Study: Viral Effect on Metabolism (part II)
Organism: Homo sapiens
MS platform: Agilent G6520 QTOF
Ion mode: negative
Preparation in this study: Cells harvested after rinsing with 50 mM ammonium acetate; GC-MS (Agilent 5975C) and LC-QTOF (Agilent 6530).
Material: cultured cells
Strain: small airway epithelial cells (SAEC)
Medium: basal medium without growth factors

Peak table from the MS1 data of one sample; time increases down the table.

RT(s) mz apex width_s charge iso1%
1694 311.170 9.8e2 24 - -
1695 286.046 1.2e3 6 - -
1695 176.930 1.1e3 5 - -
1696 255.025 1.3e3 77 - -
1697 288.911 1.2e3 26 - -
1697 356.993 1.0e3 19 - -
1698 447.274 2.2e3 86 - -
1699 194.906 1.7e3 20 - -
1699 463.289 1.1e3 24 - -
1700 326.020 1.1e3 24 - -
1701 215.036 1.2e3 51 - -
1701 261.127 1.2e3 73 - -
1701 365.239 1.1e3 9 - -
1702 334.143 1.2e3 70 - -
1702 316.062 9.5e2 96 - -
1704 480.970 1.2e3 124 - -
1704 176.927 1.0e3 12 - -
1705 448.268 1.3e3 8 - -
1705 404.232 1.1e3 57 - -
1705 475.301 1.1e3 24 - -
1706 318.148 1.3e3 38 - -
1706 237.091 1.1e3 25 - -
1707 476.323 1.1e3 9 - -
1707 297.155 9.2e2 7 - -
1708 253.070 2.7e3 167 - -
1708 365.249 1.0e3 6 - -
1709 326.020 1.1e3 38 - -
1709 489.291 1.1e3 35 - -
1710 417.266 1.2e3 21 - -
1710 263.102 1.1e3 37 - -
1710 134.973 9.5e2 70 - -
1711 336.900 1.4e3 8 - -
1712 307.011 1.8e3 51 - -
1712 195.036 1.2e3 7 - -
1712 248.049 1.2e3 42 - -
1714 210.928 1.8e3 14 - -
1714 234.923 1.5e3 78 - -
1714 435.277 1.2e3 12 - -
1714 402.996 1.0e3 84 - -
1715 186.974 1.6e3 91 - -
1715 448.264 1.4e3 52 - -
1715 129.092 1.1e3 146 - -
1715 592.331 9.8e2 79 - -
1716 114.927 9.3e2 74 - -
1717 327.015 2.4e3 225 1 17
1720 156.949 1.9e3 116 - -
1720 116.072 1.1e3 29 - -
1724 271.081 2.0e3 57 - -
1724 434.294 1.7e3 34 - -
1724 271.022 1.4e3 20 - -
1724 215.034 1.3e3 35 - -
1725 344.993 1.6e3 30 - -
1725 365.256 1.1e3 13 - -
1725 475.300 1.0e3 35 - -
1725 356.992 9.9e2 16 - -
1727 383.119 1.2e3 39 - -
1728 271.084 1.6e3 8 - -
1730 341.030 1.7e3 83 - -
1730 210.924 1.6e3 5 - -
1731 191.020 1.8e3 120 - -
1731 241.217 1.6e3 41 - -
1731 225.077 1.5e3 28 - -
1732 262.074 1.3e3 61 - -
1732 195.035 1.2e3 25 - -
1734 237.092 1.2e3 18 - -
1735 435.277 1.1e3 12 - -
1735 276.051 1.1e3 14 - -
1736 318.148 1.3e3 80 - -
1736 365.250 1.0e3 7 - -
1737 344.989 1.7e3 20 - -
1737 211.065 1.6e3 50 - -
1737 288.910 1.6e3 117 - -
1737 234.049 1.1e3 75 - -
1738 351.094 1.6e3 31 - -
1738 286.102 1.5e3 45 - -
1738 263.102 9.6e2 18 - -
1739 345.090 1.4e3 31 - -
1739 494.969 1.4e3 37 - -
1740 210.926 1.9e3 21 - -
1741 263.042 2.0e3 70 - -
1741 463.283 9.5e2 10 - -
1742 461.289 1.3e3 88 - -
1744 268.153 9.5e2 33 - -
1745 241.216 1.9e3 22 - -
1745 248.049 1.5e3 59 - -
1745 286.047 1.1e3 133 - -
1745 361.188 1.0e3 59 - -
1746 365.109 1.3e3 91 - -
1747 215.036 1.2e3 20 - -
1748 194.938 1.8e3 10 - -
1748 194.906 1.4e3 9 - -
1750 225.078 1.6e3 24 - -
1751 337.235 1.5e3 157 - -
1751 211.062 9.5e2 8 - -
1752 195.033 1.2e3 11 - -
1753 263.046 1.8e3 4 - -
1753 435.277 1.1e3 16 - -
1756 253.072 2.6e3 87 - -
1757 418.247 1.0e3 11 - -
1758 263.043 1.9e3 43 - -
